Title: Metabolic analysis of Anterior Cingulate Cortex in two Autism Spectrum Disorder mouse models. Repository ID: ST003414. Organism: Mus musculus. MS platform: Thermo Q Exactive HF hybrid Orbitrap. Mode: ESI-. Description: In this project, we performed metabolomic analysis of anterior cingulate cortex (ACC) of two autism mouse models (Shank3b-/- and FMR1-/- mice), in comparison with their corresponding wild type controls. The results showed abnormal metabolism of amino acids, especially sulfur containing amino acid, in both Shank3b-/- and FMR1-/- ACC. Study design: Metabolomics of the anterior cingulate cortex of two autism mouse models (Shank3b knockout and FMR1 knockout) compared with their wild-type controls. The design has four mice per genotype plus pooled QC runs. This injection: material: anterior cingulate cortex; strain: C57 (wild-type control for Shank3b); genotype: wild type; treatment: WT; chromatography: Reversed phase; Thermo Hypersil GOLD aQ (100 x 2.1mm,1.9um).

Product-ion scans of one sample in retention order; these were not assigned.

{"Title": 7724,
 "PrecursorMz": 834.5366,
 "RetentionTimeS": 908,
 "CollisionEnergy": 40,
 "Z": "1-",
 "mz_array": [747.499, 419.257, 327.234, 302.313, 302.273, 283.265, 255.234, 152.996, 78.959],
 "intensity_array": [490, 527, 207, 229, 231, 854, 219, 573, 999]}

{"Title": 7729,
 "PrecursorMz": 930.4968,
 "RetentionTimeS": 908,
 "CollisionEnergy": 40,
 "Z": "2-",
 "mz_array": [930.493, 856.527, 843.468, 437.269, 419.261, 396.597, 290.090, 283.265, 255.234, 220.565, 188.950, 152.996],
 "intensity_array": [999, 321, 320, 217, 116, 77, 83, 755, 190, 73, 67, 734]}

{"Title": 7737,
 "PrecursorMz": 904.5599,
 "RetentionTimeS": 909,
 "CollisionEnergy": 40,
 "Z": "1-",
 "mz_array": [830.516, 568.462, 397.822, 255.233, 156.106, 115.921, 78.959],
 "intensity_array": [779, 258, 223, 578, 267, 238, 999]}

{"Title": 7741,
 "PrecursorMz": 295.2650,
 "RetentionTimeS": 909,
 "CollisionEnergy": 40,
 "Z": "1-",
 "mz_array": [295.265, 282.036],
 "intensity_array": [999, 6]}

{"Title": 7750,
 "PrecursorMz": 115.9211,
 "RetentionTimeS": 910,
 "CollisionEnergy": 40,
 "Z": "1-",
 "mz_array": [115.921, 100.926, 99.926],
 "intensity_array": [999, 12, 400]}

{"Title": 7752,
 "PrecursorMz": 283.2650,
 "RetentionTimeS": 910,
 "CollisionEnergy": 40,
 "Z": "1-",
 "mz_array": [283.354, 283.343, 283.303, 283.265, 283.191],
 "intensity_array": [9, 8, 7, 999, 6]}

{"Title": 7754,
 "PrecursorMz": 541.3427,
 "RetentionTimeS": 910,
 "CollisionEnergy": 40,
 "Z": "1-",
 "mz_array": [541.343, 515.467, 302.302, 302.266, 234.044, 148.005, 96.960, 79.957],
 "intensity_array": [999, 58, 132, 85, 54, 54, 579, 76]}

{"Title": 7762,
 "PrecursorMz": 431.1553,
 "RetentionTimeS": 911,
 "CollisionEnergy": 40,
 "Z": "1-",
 "mz_array": [431.155, 387.148, 343.140, 171.950, 160.936, 159.940, 142.925, 116.929, 99.926, 92.907, 80.061, 79.089, 59.917],
 "intensity_array": [441, 297, 286, 71, 888, 90, 959, 999, 72, 64, 66, 70, 77]}

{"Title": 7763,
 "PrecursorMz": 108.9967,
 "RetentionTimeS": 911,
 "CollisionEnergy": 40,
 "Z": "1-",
 "mz_array": [108.997, 94.981, 90.986, 76.970, 75.060, 60.975],
 "intensity_array": [291, 247, 42, 999, 43, 60]}

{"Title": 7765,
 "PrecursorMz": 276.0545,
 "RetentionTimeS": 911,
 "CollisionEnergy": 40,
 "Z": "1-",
 "mz_array": [276.056, 145.030, 144.034, 131.014, 130.018, 101.136],
 "intensity_array": [552, 666, 552, 999, 900, 300]}

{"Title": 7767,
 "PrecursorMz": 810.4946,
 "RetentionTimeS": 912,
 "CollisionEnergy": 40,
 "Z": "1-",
 "mz_array": [810.491, 723.464, 616.021, 548.140, 505.207, 411.828, 302.309, 302.274, 300.745, 283.266, 152.996, 78.959, 72.905, 59.014],
 "intensity_array": [999, 380, 384, 374, 369, 363, 486, 386, 370, 836, 421, 988, 378, 406]}

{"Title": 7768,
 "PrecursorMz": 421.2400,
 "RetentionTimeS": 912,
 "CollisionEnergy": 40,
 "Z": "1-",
 "mz_array": [401.235, 302.295, 177.017, 154.811, 133.010, 129.021],
 "intensity_array": [396, 999, 613, 309, 362, 280]}

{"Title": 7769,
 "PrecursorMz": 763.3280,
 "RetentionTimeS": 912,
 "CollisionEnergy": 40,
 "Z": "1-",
 "mz_array": [519.098, 501.092, 283.267, 274.882, 160.154, 117.080, 83.051, 78.959],
 "intensity_array": [324, 302, 276, 999, 156, 146, 254, 281]}

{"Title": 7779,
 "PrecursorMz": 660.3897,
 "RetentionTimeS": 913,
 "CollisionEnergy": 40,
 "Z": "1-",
 "mz_array": [660.388, 626.181, 302.312, 302.273, 283.265, 269.055, 174.046, 169.088, 152.997, 78.959, 78.007],
 "intensity_array": [772, 427, 805, 815, 999, 398, 365, 782, 740, 947, 401]}

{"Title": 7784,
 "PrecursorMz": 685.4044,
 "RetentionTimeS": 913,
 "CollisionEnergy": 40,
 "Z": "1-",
 "mz_array": [625.486, 625.381, 459.135, 441.126, 423.115, 422.044, 381.160, 371.453, 365.129, 363.151, 302.284, 270.921, 210.957, 193.867],
 "intensity_array": [42, 515, 43, 110, 76, 33, 999, 35, 97, 377, 68, 37, 81, 31]}

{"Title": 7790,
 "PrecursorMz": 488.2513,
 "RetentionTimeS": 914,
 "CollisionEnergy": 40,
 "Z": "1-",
 "mz_array": [488.250, 484.161, 470.237, 445.241, 444.239, 356.230, 348.376, 302.304, 274.181, 191.042, 131.014, 130.018, 91.129, 55.026],
 "intensity_array": [999, 100, 131, 151, 196, 198, 115, 396, 97, 98, 350, 386, 113, 101]}

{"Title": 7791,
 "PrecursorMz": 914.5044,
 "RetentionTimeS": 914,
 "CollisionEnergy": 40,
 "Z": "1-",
 "mz_array": [827.469, 537.737, 437.270, 409.765, 352.837, 302.313, 302.272, 283.266, 152.997, 150.151, 115.921, 78.959],
 "intensity_array": [376, 122, 230, 134, 143, 307, 219, 678, 570, 121, 238, 999]}

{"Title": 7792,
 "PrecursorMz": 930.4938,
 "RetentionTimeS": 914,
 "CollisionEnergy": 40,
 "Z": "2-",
 "mz_array": [1570.887, 930.496, 856.538, 843.479, 785.458, 614.363, 611.923, 437.269, 410.590, 290.090, 283.265, 281.250, 255.234, 152.996],
 "intensity_array": [125, 999, 484, 241, 119, 73, 70, 139, 86, 137, 585, 187, 143, 517]}

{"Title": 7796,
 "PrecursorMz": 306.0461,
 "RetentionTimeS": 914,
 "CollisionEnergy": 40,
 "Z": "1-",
 "mz_array": [302.286, 288.036, 207.025, 175.021, 174.024, 131.014, 130.018, 105.870, 58.037, 54.896],
 "intensity_array": [999, 759, 260, 643, 882, 317, 242, 220, 225, 219]}

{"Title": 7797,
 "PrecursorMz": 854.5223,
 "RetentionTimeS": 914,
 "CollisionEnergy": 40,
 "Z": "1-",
 "mz_array": [854.510, 795.259, 349.856, 302.304, 302.270, 289.222, 283.265, 145.081, 78.959],
 "intensity_array": [999, 299, 263, 498, 288, 247, 711, 226, 779]}

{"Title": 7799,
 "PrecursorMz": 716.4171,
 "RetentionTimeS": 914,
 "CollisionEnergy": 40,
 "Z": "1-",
 "mz_array": [414.108, 302.299, 283.266, 281.249, 269.220, 209.119, 78.959, 74.988],
 "intensity_array": [217, 999, 451, 278, 212, 292, 536, 255]}

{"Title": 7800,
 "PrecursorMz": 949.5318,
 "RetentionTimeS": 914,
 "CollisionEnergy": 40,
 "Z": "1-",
 "mz_array": [949.523, 424.835, 302.311, 302.268, 293.737, 283.264, 241.013, 116.157, 116.146, 78.959],
 "intensity_array": [984, 225, 699, 453, 216, 266, 225, 244, 208, 999]}

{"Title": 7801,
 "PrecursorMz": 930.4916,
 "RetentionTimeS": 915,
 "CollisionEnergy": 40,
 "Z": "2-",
 "mz_array": [1050.585, 1042.373, 930.492, 856.532, 843.473, 437.269, 302.305, 290.090, 283.265, 281.248, 255.233, 240.616, 219.652, 152.996],
 "intensity_array": [68, 65, 999, 434, 142, 125, 174, 93, 405, 155, 124, 54, 55, 354]}

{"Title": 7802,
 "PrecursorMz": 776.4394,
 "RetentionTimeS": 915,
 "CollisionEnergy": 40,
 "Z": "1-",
 "mz_array": [689.411, 657.375, 649.254, 419.255, 329.250, 302.313, 302.273, 286.943, 283.265, 224.074, 153.914, 152.996, 78.959],
 "intensity_array": [303, 519, 147, 191, 221, 283, 234, 124, 999, 127, 146, 406, 898]}

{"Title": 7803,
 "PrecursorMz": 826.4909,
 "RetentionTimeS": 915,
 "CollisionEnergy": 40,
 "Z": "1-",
 "mz_array": [706.007, 495.729, 349.089, 281.253, 255.235, 202.018, 158.187, 78.959],
 "intensity_array": [498, 535, 444, 461, 548, 407, 433, 999]}

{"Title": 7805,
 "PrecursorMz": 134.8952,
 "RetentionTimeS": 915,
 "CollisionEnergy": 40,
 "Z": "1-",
 "mz_array": [134.895, 120.978, 99.926, 93.035, 88.964],
 "intensity_array": [999, 7, 53, 6, 5]}

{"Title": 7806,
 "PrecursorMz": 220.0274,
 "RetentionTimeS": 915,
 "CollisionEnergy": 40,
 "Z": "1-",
 "mz_array": [220.027, 143.925, 117.930, 89.003, 88.006, 75.913],
 "intensity_array": [999, 29, 29, 102, 52, 23]}

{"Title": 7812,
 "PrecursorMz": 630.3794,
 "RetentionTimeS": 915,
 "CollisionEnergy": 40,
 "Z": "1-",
 "mz_array": [630.374, 528.239, 480.309, 302.297, 283.265, 232.192, 123.082, 108.897, 78.959],
 "intensity_array": [441, 218, 368, 999, 738, 208, 543, 248, 498]}

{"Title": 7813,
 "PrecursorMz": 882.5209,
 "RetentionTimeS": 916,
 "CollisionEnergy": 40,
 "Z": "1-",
 "mz_array": [882.510, 795.482, 588.437, 424.319, 302.290, 283.269, 277.135, 159.902, 152.997, 96.970, 78.959],
 "intensity_array": [221, 423, 227, 204, 351, 424, 168, 207, 537, 225, 999]}

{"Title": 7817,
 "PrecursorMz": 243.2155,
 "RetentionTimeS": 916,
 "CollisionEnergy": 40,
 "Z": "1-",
 "mz_array": [243.215, 227.184, 210.106, 149.129, 142.925, 141.929, 140.932, 89.043],
 "intensity_array": [999, 114, 10, 10, 122, 46, 14, 25]}

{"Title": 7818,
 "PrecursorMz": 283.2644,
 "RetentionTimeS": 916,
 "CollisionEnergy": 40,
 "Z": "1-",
 "mz_array": [283.265, 70.815],
 "intensity_array": [999, 10]}

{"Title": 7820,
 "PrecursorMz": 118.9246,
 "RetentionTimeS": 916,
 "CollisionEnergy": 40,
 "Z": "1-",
 "mz_array": [118.925, 101.924, 101.134, 99.926],
 "intensity_array": [999, 38, 8, 22]}

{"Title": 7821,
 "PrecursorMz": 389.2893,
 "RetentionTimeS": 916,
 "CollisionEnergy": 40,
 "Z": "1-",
 "mz_array": [345.142, 302.290, 283.264, 145.030, 144.033, 116.929, 105.018, 71.956],
 "intensity_array": [79, 225, 438, 999, 86, 143, 630, 88]}

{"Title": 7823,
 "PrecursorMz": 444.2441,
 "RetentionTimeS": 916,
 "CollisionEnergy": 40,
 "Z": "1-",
 "mz_array": [444.244, 354.874, 353.009, 340.406, 336.897, 302.283, 194.169, 116.929, 51.055],
 "intensity_array": [999, 53, 42, 43, 51, 77, 50, 79, 44]}

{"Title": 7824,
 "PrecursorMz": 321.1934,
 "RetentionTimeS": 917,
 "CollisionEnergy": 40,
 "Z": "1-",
 "mz_array": [321.193, 305.161, 303.183, 302.278, 287.151, 172.964, 165.033, 150.990, 144.918, 94.981, 87.966, 76.970, 60.016],
 "intensity_array": [999, 74, 355, 58, 41, 36, 37, 92, 30, 99, 34, 428, 35]}

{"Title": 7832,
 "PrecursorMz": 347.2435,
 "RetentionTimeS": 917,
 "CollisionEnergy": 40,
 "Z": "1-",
 "mz_array": [302.290, 284.754, 259.096, 59.014],
 "intensity_array": [999, 209, 222, 702]}

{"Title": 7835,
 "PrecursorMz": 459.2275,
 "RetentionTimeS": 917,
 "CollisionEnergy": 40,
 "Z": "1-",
 "mz_array": [459.228, 442.405, 441.125, 422.426, 419.246, 302.307, 302.267, 299.823, 283.265, 214.914, 152.997, 136.062, 78.960, 59.014],
 "intensity_array": [997, 88, 132, 91, 96, 279, 137, 93, 999, 199, 189, 85, 240, 604]}

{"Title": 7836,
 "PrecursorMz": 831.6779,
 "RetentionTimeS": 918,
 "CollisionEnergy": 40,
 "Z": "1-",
 "mz_array": [547.404, 283.265],
 "intensity_array": [38, 999]}

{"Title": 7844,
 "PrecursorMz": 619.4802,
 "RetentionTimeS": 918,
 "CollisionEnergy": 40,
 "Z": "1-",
 "mz_array": [594.930, 389.225, 302.308, 283.265, 139.141],
 "intensity_array": [45, 46, 88, 999, 50]}

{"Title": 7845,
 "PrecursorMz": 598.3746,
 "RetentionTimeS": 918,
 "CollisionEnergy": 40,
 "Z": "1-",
 "mz_array": [437.268, 302.300, 234.249, 202.974, 181.884, 152.995, 78.959],
 "intensity_array": [554, 999, 412, 410, 388, 411, 532]}

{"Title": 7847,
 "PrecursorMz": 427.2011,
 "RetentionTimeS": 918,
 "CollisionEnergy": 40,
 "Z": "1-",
 "mz_array": [427.204, 399.781, 395.177, 363.151, 209.040, 182.979, 168.963, 142.937, 138.953, 112.072, 73.951],
 "intensity_array": [342, 66, 236, 162, 63, 999, 471, 69, 63, 58, 66]}

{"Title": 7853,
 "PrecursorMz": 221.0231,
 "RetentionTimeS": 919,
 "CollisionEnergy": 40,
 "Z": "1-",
 "mz_array": [221.024, 103.913, 89.002, 82.916],
 "intensity_array": [999, 33, 136, 28]}

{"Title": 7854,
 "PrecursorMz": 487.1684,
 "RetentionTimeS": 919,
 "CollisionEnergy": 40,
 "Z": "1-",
 "mz_array": [487.168, 455.142, 423.117, 302.289, 290.302, 242.948, 77.912],
 "intensity_array": [999, 237, 102, 470, 91, 120, 92]}

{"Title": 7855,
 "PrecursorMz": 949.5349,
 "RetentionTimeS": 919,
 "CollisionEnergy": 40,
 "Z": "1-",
 "mz_array": [949.525, 935.940, 644.291, 450.215, 434.164, 302.277, 283.265, 241.013, 96.970, 78.959],
 "intensity_array": [999, 328, 227, 299, 266, 808, 418, 402, 233, 553]}

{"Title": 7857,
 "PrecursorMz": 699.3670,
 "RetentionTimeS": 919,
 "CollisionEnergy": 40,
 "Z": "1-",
 "mz_array": [699.363, 455.140, 395.173, 302.289, 116.967, 92.056, 78.959],
 "intensity_array": [999, 270, 234, 448, 97, 104, 156]}

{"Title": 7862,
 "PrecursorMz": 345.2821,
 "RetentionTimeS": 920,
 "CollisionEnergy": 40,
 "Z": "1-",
 "mz_array": [333.103, 302.282, 242.295, 234.138, 226.119, 142.924],
 "intensity_array": [516, 999, 470, 500, 449, 479]}

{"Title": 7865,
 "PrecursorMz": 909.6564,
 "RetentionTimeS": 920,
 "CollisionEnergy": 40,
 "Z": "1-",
 "mz_array": [625.383, 548.577, 381.160, 365.129, 363.149, 302.277, 284.266, 283.265, 281.082, 277.270, 210.955, 134.904, 105.092, 77.906],
 "intensity_array": [893, 43, 999, 53, 376, 120, 46, 195, 45, 40, 55, 38, 34, 34]}

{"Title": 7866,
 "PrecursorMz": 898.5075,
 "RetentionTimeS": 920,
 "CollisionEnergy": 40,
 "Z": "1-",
 "mz_array": [811.473, 761.161, 737.130, 690.687, 516.138, 302.305, 283.266, 163.150, 152.996, 120.029, 101.137, 78.959, 75.921],
 "intensity_array": [481, 150, 127, 150, 146, 347, 999, 107, 566, 109, 146, 988, 132]}

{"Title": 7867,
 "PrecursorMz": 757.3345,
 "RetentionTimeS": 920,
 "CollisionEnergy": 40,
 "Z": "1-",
 "mz_array": [707.523, 598.969, 531.407, 302.288, 293.943, 283.264, 144.089, 130.945, 115.921],
 "intensity_array": [82, 72, 68, 318, 68, 156, 72, 335, 999]}

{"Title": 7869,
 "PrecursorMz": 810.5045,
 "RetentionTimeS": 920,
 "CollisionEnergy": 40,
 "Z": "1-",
 "mz_array": [742.419, 456.940, 436.288, 327.232, 303.233, 255.235, 162.810, 78.959],
 "intensity_array": [350, 337, 370, 731, 719, 345, 360, 999]}

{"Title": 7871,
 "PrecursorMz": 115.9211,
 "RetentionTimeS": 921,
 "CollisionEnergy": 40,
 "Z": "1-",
 "mz_array": [115.921, 99.926],
 "intensity_array": [999, 389]}

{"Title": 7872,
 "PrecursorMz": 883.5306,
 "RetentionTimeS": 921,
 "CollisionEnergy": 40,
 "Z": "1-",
 "mz_array": [883.533, 796.487, 641.825, 346.708, 302.299, 302.263, 281.250, 187.938, 183.897, 172.955, 152.997, 120.057, 78.959],
 "intensity_array": [762, 165, 152, 150, 448, 143, 439, 144, 171, 159, 364, 158, 999]}

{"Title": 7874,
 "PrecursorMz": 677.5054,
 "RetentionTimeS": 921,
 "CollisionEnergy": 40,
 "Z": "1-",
 "mz_array": [313.293, 302.282, 283.265],
 "intensity_array": [30, 54, 999]}

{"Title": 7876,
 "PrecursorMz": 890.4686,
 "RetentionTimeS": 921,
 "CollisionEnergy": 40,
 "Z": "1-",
 "mz_array": [643.245, 572.161, 318.062, 283.265, 255.235, 196.895, 179.892, 131.097, 115.921, 114.949, 99.926, 78.959, 69.052],
 "intensity_array": [208, 210, 200, 745, 275, 295, 424, 208, 368, 252, 286, 999, 215]}

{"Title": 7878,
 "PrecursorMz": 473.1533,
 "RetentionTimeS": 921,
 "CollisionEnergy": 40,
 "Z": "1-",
 "mz_array": [473.153, 441.126, 423.115, 276.074, 270.926, 228.931],
 "intensity_array": [999, 87, 124, 55, 70, 157]}

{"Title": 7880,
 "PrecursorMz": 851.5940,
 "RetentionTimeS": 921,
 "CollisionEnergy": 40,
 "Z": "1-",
 "mz_array": [851.589, 718.467, 607.369, 591.339, 437.166, 363.151, 353.330, 349.845, 348.992, 302.293, 174.877],
 "intensity_array": [380, 151, 999, 220, 209, 136, 124, 144, 124, 537, 116]}

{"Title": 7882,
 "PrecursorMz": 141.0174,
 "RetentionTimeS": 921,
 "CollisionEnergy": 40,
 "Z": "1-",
 "mz_array": [59.017, 59.014],
 "intensity_array": [232, 999]}

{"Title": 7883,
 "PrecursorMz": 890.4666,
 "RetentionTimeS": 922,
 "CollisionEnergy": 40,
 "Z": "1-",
 "mz_array": [890.470, 735.272, 712.759, 546.220, 537.277, 471.973, 302.291, 283.265, 280.208, 255.236, 196.896, 115.921, 99.926, 78.959],
 "intensity_array": [255, 210, 203, 212, 179, 202, 420, 563, 188, 256, 254, 408, 274, 999]}

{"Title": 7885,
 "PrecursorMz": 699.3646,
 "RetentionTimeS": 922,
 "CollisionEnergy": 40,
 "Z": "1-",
 "mz_array": [699.364, 639.398, 455.143, 423.115, 395.175, 302.304, 302.266, 284.937, 224.976, 215.937, 189.050, 186.800, 156.107, 146.135],
 "intensity_array": [999, 153, 265, 158, 281, 342, 173, 116, 99, 106, 106, 108, 111, 114]}

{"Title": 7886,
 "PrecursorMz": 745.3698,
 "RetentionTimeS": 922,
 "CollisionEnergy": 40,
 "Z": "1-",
 "mz_array": [685.345, 595.967, 501.092, 354.764, 302.321, 302.285, 281.250, 54.047],
 "intensity_array": [999, 300, 919, 266, 238, 532, 327, 226]}

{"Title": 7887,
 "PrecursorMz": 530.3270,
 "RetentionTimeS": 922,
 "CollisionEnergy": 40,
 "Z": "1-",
 "mz_array": [530.332, 513.386, 492.284, 410.128, 403.262, 302.297, 267.270, 212.841, 156.082, 152.996, 96.068, 80.964, 78.959],
 "intensity_array": [776, 193, 195, 170, 396, 832, 729, 201, 180, 197, 168, 207, 999]}

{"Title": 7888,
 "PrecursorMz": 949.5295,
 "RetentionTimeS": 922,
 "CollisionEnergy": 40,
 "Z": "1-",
 "mz_array": [949.531, 802.821, 705.995, 302.308, 302.268, 283.265, 241.012, 117.968, 78.959],
 "intensity_array": [900, 416, 455, 972, 939, 980, 713, 398, 999]}

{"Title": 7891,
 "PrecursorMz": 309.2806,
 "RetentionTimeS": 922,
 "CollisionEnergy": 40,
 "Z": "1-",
 "mz_array": [309.280, 77.319],
 "intensity_array": [999, 10]}

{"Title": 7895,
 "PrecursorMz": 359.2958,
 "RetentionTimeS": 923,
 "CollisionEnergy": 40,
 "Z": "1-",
 "mz_array": [359.297, 158.275, 130.925, 120.628, 59.335],
 "intensity_array": [999, 24, 21, 21, 18]}

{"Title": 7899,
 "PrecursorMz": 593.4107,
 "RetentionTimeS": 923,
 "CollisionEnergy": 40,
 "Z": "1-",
 "mz_array": [302.314, 302.272, 291.828, 291.112, 59.941],
 "intensity_array": [725, 999, 385, 349, 336]}

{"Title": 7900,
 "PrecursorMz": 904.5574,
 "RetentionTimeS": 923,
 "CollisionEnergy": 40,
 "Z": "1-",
 "mz_array": [702.099, 283.265, 255.234, 78.959],
 "intensity_array": [357, 388, 999, 587]}

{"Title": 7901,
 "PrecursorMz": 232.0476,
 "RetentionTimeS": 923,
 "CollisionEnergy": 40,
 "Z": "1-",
 "mz_array": [232.047, 149.117, 142.926, 59.014],
 "intensity_array": [999, 152, 260, 944]}

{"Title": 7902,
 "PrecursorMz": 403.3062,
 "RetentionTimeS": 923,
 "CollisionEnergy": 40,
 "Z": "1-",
 "mz_array": [302.279, 283.265, 186.087, 172.219, 55.044],
 "intensity_array": [713, 999, 398, 486, 346]}

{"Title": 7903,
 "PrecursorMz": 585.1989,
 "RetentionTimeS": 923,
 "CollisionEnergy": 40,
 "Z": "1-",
 "mz_array": [222.942, 216.855, 200.859, 133.062, 99.926],
 "intensity_array": [115, 150, 999, 88, 693]}

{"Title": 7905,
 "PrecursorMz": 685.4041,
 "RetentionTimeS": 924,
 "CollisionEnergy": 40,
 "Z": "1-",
 "mz_array": [625.382, 517.392, 441.129, 423.116, 381.160, 365.127, 363.150, 302.290, 270.923, 210.956],
 "intensity_array": [498, 32, 43, 66, 999, 93, 382, 37, 39, 45]}

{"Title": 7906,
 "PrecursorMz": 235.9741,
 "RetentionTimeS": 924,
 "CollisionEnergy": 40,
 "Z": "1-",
 "mz_array": [235.975, 191.984, 59.014],
 "intensity_array": [31, 84, 999]}

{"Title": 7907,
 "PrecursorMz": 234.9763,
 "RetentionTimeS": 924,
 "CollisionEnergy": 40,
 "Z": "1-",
 "mz_array": [234.975, 207.953, 148.939, 59.014],
 "intensity_array": [30, 41, 31, 999]}

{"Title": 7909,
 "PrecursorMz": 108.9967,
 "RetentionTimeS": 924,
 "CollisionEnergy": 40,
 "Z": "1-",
 "mz_array": [108.997, 94.981, 90.986, 76.970, 72.001, 62.994, 60.975],
 "intensity_array": [323, 269, 70, 999, 33, 34, 73]}

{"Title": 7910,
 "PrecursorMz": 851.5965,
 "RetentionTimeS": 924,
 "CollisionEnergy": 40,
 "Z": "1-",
 "mz_array": [851.596, 718.938, 607.372, 591.341, 437.170, 363.150, 302.284, 115.921],
 "intensity_array": [473, 84, 999, 171, 126, 236, 293, 91]}

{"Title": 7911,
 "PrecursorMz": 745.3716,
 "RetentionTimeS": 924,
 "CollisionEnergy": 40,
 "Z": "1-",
 "mz_array": [735.822, 685.348, 652.035, 501.089, 302.291, 269.103, 187.141, 78.959],
 "intensity_array": [202, 999, 232, 525, 416, 232, 231, 223]}

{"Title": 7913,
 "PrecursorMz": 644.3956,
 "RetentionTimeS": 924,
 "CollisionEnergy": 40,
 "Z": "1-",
 "mz_array": [644.396, 302.314, 302.281, 283.265, 181.087, 83.050, 78.959, 51.944],
 "intensity_array": [601, 326, 933, 698, 642, 999, 350, 295]}

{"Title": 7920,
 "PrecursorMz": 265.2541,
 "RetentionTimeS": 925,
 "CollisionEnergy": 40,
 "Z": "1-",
 "mz_array": [265.255, 150.168, 133.010, 130.112, 96.961],
 "intensity_array": [999, 63, 339, 57, 81]}

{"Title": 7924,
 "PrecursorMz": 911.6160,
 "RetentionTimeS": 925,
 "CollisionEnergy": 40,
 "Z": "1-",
 "mz_array": [851.586, 836.794, 607.365, 527.335, 356.765, 78.959],
 "intensity_array": [999, 471, 740, 434, 415, 523]}

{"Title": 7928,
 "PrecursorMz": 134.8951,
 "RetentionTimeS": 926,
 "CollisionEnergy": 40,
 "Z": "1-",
 "mz_array": [134.895, 120.978, 99.926, 60.930, 58.038],
 "intensity_array": [999, 16, 56, 6, 7]}

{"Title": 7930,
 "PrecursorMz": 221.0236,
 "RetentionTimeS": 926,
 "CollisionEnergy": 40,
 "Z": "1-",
 "mz_array": [221.024, 113.141, 89.002, 64.091],
 "intensity_array": [999, 30, 78, 38]}

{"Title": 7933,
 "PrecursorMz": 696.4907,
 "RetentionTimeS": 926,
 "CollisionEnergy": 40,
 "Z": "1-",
 "mz_array": [601.461, 302.311, 302.273, 182.116, 149.113, 130.944, 115.921, 78.959, 78.943, 72.968, 52.000],
 "intensity_array": [282, 664, 528, 267, 348, 351, 999, 276, 288, 336, 232]}

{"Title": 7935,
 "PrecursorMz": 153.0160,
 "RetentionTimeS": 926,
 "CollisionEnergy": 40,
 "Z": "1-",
 "mz_array": [153.016, 134.009, 133.010, 89.002, 78.959],
 "intensity_array": [184, 52, 999, 37, 65]}

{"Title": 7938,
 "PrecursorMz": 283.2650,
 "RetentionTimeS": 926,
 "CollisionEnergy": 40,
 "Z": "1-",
 "mz_array": [283.360, 283.265, 283.190],
 "intensity_array": [10, 999, 12]}

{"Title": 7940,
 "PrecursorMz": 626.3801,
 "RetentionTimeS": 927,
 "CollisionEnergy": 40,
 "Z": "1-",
 "mz_array": [626.384, 610.348, 566.540, 565.539, 382.162, 381.160, 366.129, 365.128, 364.151, 363.150, 302.290, 211.957, 210.956, 59.014],
 "intensity_array": [340, 33, 60, 98, 999, 658, 57, 62, 328, 195, 103, 43, 62, 99]}

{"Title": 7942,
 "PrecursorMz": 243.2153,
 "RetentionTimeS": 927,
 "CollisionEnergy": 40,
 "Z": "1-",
 "mz_array": [243.215, 227.184, 142.925, 141.929, 71.076],
 "intensity_array": [999, 105, 395, 153, 69]}

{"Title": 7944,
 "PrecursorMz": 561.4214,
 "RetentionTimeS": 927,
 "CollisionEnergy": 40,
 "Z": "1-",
 "mz_array": [561.421, 302.298, 214.780, 115.030, 96.080],
 "intensity_array": [999, 411, 118, 97, 90]}

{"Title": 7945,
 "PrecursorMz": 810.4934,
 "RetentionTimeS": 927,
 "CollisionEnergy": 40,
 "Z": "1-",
 "mz_array": [810.490, 302.294, 255.233, 159.893, 129.088, 128.890, 78.960],
 "intensity_array": [801, 566, 720, 292, 303, 336, 999]}

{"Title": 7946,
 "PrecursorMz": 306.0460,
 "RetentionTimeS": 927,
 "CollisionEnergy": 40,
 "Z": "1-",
 "mz_array": [302.313, 302.274, 288.035, 175.021],
 "intensity_array": [822, 997, 999, 466]}

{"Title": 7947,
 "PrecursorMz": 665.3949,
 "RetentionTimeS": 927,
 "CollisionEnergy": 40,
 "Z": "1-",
 "mz_array": [651.381, 452.961, 361.422, 253.788, 166.851, 132.953, 115.921],
 "intensity_array": [999, 624, 643, 532, 639, 726, 726]}

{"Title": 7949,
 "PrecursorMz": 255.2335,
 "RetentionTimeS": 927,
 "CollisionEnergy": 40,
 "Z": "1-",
 "mz_array": [255.316, 255.234, 255.168],
 "intensity_array": [8, 999, 13]}

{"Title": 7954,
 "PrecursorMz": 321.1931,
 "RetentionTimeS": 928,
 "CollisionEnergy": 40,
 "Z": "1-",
 "mz_array": [321.193, 305.160, 303.182, 287.150, 150.989, 134.994, 129.122, 94.981, 85.047, 76.970, 75.083],
 "intensity_array": [999, 71, 404, 55, 96, 42, 35, 66, 34, 457, 31]}
